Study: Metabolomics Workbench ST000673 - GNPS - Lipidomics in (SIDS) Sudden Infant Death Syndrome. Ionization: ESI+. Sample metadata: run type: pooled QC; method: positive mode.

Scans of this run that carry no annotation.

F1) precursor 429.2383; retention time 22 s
mz,intensity
207.092,24
249.158,27
264.925,8
265.047,8
287.064,6
346.988,11
347.038,7
347.083,7
369.002,14
429.238,100

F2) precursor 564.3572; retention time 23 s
mz,intensity
136.940,19
218.942,12
220.943,13
292.876,12
300.946,15
466.781,15
466.957,15
482.922,14
547.334,36
564.359,100

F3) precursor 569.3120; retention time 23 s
mz,intensity
112.897,5
218.946,7
292.880,8
294.869,5
300.948,5
307.011,19
316.915,4
389.020,9
471.011,7
569.310,100

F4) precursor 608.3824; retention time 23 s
mz,intensity
136.939,29
166.950,50
234.921,32
316.918,29
330.957,28
346.930,25
510.259,43
510.936,37
591.359,42
608.388,100

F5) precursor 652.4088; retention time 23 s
mz,intensity
112.895,18
136.940,23
218.942,18
292.875,97
316.921,28
456.880,37
472.856,45
554.857,100
570.832,17
652.404,24

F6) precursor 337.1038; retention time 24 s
mz,intensity
136.941,8
138.939,22
140.935,7
172.909,2
178.867,2
236.913,16
238.911,13
255.096,3
277.055,2
337.104,100

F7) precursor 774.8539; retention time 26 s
mz,intensity
234.915,20
316.920,58
398.919,18
414.899,20
480.928,34
496.901,48
578.899,47
594.873,61
676.889,23
774.858,100

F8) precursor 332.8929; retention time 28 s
mz,intensity
136.940,100
234.916,88
251.101,15
298.195,3
301.127,3
332.893,37

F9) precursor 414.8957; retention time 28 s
mz,intensity
119.085,100
135.080,15
136.939,49
218.943,28
234.918,27
302.984,8
316.916,46
317.073,14
355.059,17
414.900,32

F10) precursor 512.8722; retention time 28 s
mz,intensity
127.126,55
234.916,66
283.049,100
299.106,37
307.009,76
414.887,66
452.859,35
453.221,58
453.260,92
512.876,61

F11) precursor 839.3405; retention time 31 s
mz,intensity
425.135,39
453.165,100
839.336,13

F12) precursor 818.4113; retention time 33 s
mz,intensity
119.086,11
135.080,3
281.138,6
387.180,28
404.206,15
415.211,100
432.237,46
818.408,23
